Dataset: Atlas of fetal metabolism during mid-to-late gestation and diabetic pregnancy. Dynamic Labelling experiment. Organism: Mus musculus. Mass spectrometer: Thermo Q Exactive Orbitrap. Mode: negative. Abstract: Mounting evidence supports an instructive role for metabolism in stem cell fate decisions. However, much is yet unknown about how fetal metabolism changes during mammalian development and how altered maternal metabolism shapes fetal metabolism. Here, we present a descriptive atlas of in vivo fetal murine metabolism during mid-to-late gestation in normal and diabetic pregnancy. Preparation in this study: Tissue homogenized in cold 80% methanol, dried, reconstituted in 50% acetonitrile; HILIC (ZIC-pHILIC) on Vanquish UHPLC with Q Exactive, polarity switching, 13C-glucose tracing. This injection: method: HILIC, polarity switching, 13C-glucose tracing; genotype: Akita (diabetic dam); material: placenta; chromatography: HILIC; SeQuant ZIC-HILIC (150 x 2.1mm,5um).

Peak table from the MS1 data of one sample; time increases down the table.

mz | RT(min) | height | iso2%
139.039 | 0.39 | 6.7e3 | -
97.064 | 0.39 | 5.4e3 | -
137.059 | 0.45 | 5.1e3 | -
328.167 | 0.51 | 6.8e3 | -
153.054 | 0.56 | 5.8e3 | -
278.927 | 0.56 | 5.1e3 | -
254.102 | 0.68 | 6.0e3 | -
105.054 | 0.68 | 5.8e3 | -
266.150 | 0.73 | 6.5e3 | -
259.931 | 0.79 | 7.4e3 | -
120.044 | 0.84 | 6.6e3 | -
193.049 | 0.84 | 6.2e3 | -
182.930 | 0.84 | 6.1e3 | -
241.180 | 0.84 | 5.3e3 | -
460.846 | 0.90 | 7.4e3 | -
562.796 | 0.90 | 7.3e3 | -
605.883 | 0.90 | 6.4e3 | -
110.043 | 0.90 | 5.5e3 | -
402.870 | 0.90 | 5.2e3 | -
230.935 | 0.96 | 7.5e3 | -
540.817 | 0.96 | 7.3e3 | -
251.164 | 0.96 | 7.2e3 | -
202.951 | 0.96 | 6.5e3 | -
158.081 | 0.96 | 6.3e3 | -
87.055 | 0.96 | 5.7e3 | -
316.139 | 0.96 | 5.6e3 | -
187.133 | 0.96 | 5.4e3 | -
312.913 | 1.01 | 6.4e4 | -
131.035 | 1.01 | 1.1e4 | -
193.086 | 1.01 | 6.5e3 | -
341.178 | 1.01 | 5.6e3 | -
83.049 | 1.07 | 6.9e3 | -
256.085 | 1.07 | 6.4e3 | -
133.922 | 1.07 | 6.0e3 | -
173.956 | 1.13 | 8.6e3 | -
532.938 | 1.13 | 8.2e3 | -
433.947 | 1.13 | 7.2e3 | -
660.768 | 1.13 | 6.4e3 | -
526.817 | 1.13 | 6.4e3 | -
236.123 | 1.13 | 6.0e3 | -
161.045 | 1.13 | 5.8e3 | -
194.939 | 1.13 | 5.7e3 | -
556.792 | 1.13 | 5.5e3 | -
331.902 | 1.13 | 5.5e3 | -
499.919 | 1.18 | 7.3e3 | -
162.030 | 1.18 | 5.9e3 | -
94.982 | 1.24 | 8.6e3 | -
232.923 | 1.30 | 8.7e3 | -
166.063 | 1.30 | 8.0e3 | -
248.972 | 1.30 | 7.2e3 | -
369.887 | 1.30 | 6.8e3 | -
121.064 | 1.30 | 6.6e3 | -
242.103 | 1.30 | 6.3e3 | -
155.033 | 1.30 | 6.0e3 | -
131.035 | 1.35 | 1.2e4 | -
393.955 | 1.35 | 8.2e3 | -
355.096 | 1.35 | 8.0e3 | -
466.851 | 1.35 | 6.8e3 | -
156.954 | 1.35 | 6.8e3 | -
142.086 | 1.35 | 5.5e3 | -
184.061 | 1.35 | 5.2e3 | -
118.950 | 1.41 | 1.1e4 | -
227.056 | 1.41 | 9.6e3 | -
127.930 | 1.41 | 7.2e3 | -
196.097 | 1.41 | 7.0e3 | -
130.094 | 1.41 | 5.8e3 | -
154.050 | 1.41 | 5.7e3 | -
246.897 | 1.47 | 5.1e4 | -
352.860 | 1.47 | 2.5e4 | -
246.056 | 1.47 | 2.4e4 | -
248.894 | 1.47 | 1.9e4 | -
392.853 | 1.47 | 1.6e4 | -
295.890 | 1.47 | 1.3e4 | -
841.499 | 1.52 | 2.1e5 | -
653.299 | 1.58 | 9.3e4 | -
771.515 | 1.58 | 8.7e4 | -
80.010 | 1.58 | 6.8e4 | -
197.153 | 1.63 | 1.8e5 | -
169.122 | 1.69 | 1.2e5 | -
213.148 | 1.69 | 1.1e5 | -
253.144 | 1.74 | 2.0e5 | -
214.144 | 1.74 | 1.5e5 | -
816.536 | 1.74 | 1.4e5 | -
134.893 | 1.74 | 1.2e5 | -
841.539 | 1.74 | 1.1e5 | -
169.086 | 1.74 | 7.4e4 | -
96.733 | 1.74 | 4.7e4 | -
211.133 | 1.78 | 2.2e5 | -
298.274 | 1.78 | 2.1e5 | -
200.128 | 1.78 | 2.0e5 | -
233.153 | 1.78 | 1.9e5 | -
125.096 | 1.78 | 1.8e5 | -
386.181 | 1.78 | 1.7e5 | -
323.233 | 1.78 | 1.7e5 | -
299.185 | 1.78 | 1.4e5 | -
141.091 | 1.78 | 1.1e5 | -
91.175 | 1.78 | 1.1e5 | -
142.122 | 1.78 | 1.1e5 | -
182.117 | 1.78 | 9.3e4 | -
249.148 | 1.78 | 8.6e4 | -
220.146 | 1.78 | 7.1e4 | -
132.866 | 1.78 | 5.7e4 | -
118.898 | 1.78 | 5.2e4 | -
110.034 | 1.78 | 4.7e4 | -
171.101 | 1.83 | 1.7e5 | -
431.133 | 1.83 | 1.6e5 | -
826.557 | 1.83 | 1.2e5 | -
896.595 | 1.83 | 9.8e4 | -
828.573 | 1.83 | 8.1e4 | -
153.091 | 1.83 | 7.7e4 | -
79.955 | 1.83 | 7.5e4 | -
235.169 | 1.83 | 6.2e4 | -
173.117 | 1.83 | 6.1e4 | -
90.952 | 1.83 | 6.0e4 | -
145.050 | 1.83 | 5.7e4 | -
697.477 | 1.83 | 5.6e4 | -
149.008 | 1.88 | 1.3e5 | -
155.070 | 1.88 | 1.1e5 | -
614.453 | 1.88 | 1.1e5 | -
84.841 | 1.88 | 8.3e4 | -
140.070 | 1.88 | 7.9e4 | -
127.075 | 1.88 | 7.7e4 | -
566.345 | 1.88 | 7.2e4 | -
138.054 | 1.93 | 1.8e5 | -
196.133 | 1.93 | 1.7e5 | -
184.133 | 1.93 | 1.6e5 | -
99.044 | 1.93 | 1.1e5 | -
91.029 | 1.93 | 6.9e4 | -
183.101 | 1.93 | 6.4e4 | -
199.096 | 1.93 | 6.2e4 | -
96.008 | 1.93 | 6.1e4 | -
142.086 | 1.93 | 5.9e4 | -
120.055 | 1.93 | 5.9e4 | -
208.133 | 1.98 | 1.6e5 | -
157.085 | 1.98 | 1.4e5 | -
171.121 | 1.98 | 1.4e5 | -
170.081 | 1.98 | 1.0e5 | -
381.203 | 1.98 | 8.2e4 | -
213.185 | 1.98 | 7.3e4 | -
185.081 | 1.98 | 7.2e4 | -
299.258 | 1.98 | 4.8e4 | -
269.212 | 1.98 | 4.3e4 | -
136.039 | 2.03 | 1.7e5 | -
197.153 | 2.03 | 1.2e5 | -
203.091 | 2.03 | 4.0e4 | -
213.076 | 2.03 | 3.5e4 | -
201.112 | 2.08 | 1.8e5 | -
74.023 | 2.08 | 1.7e5 | -
185.117 | 2.08 | 1.4e5 | -
123.055 | 2.08 | 1.3e5 | -
128.034 | 2.08 | 1.1e5 | -
152.070 | 2.08 | 7.8e4 | -
227.128 | 2.08 | 7.1e4 | -
237.090 | 2.08 | 6.8e4 | -
171.959 | 2.08 | 6.1e4 | -
102.063 | 2.08 | 5.9e4 | -
143.033 | 2.08 | 4.7e4 | -
111.044 | 2.08 | 4.4e4 | -
173.044 | 2.08 | 4.3e4 | -
113.023 | 2.08 | 3.6e4 | -
166.060 | 2.08 | 3.1e4 | -
99.007 | 2.08 | 2.9e4 | -
188.938 | 2.14 | 2.0e5 | -
334.895 | 2.14 | 1.9e5 | -
140.977 | 2.14 | 1.7e5 | -
400.866 | 2.14 | 1.4e5 | -
294.902 | 2.14 | 1.2e5 | -
283.081 | 2.14 | 1.0e5 | -
139.006 | 2.14 | 7.8e4 | -
100.021 | 2.14 | 7.5e4 | -
191.081 | 2.14 | 7.2e4 | -
206.949 | 2.14 | 7.2e4 | -
170.100 | 2.14 | 5.0e4 | -
440.859 | 2.14 | 5.0e4 | -
237.931 | 2.14 | 4.8e4 | -
312.913 | 2.14 | 4.7e4 | -
246.897 | 2.14 | 4.1e4 | -
215.102 | 2.14 | 4.1e4 | -
121.050 | 2.14 | 3.7e4 | -
94.992 | 2.14 | 2.9e4 | -
170.995 | 2.20 | 2.1e5 | -
172.956 | 2.20 | 1.5e5 | -
231.076 | 2.20 | 1.3e5 | -
154.946 | 2.20 | 1.2e5 | -
277.924 | 2.20 | 8.8e4 | -
312.010 | 2.20 | 5.4e4 | -
377.981 | 2.20 | 5.2e4 | -
268.923 | 2.20 | 4.3e4 | -
343.895 | 2.20 | 4.2e4 | -
253.129 | 2.20 | 3.9e4 | -
82.028 | 2.20 | 3.2e4 | -
321.010 | 2.20 | 2.9e4 | -
110.035 | 2.20 | 2.3e4 | -
232.924 | 2.20 | 2.2e4 | -
290.028 | 2.20 | 2.0e4 | -
122.034 | 2.20 | 2.0e4 | -
146.071 | 2.20 | 1.5e4 | -
144.055 | 2.20 | 1.5e4 | -
136.050 | 2.24 | 4.3e4 | -
109.028 | 2.24 | 4.2e4 | -
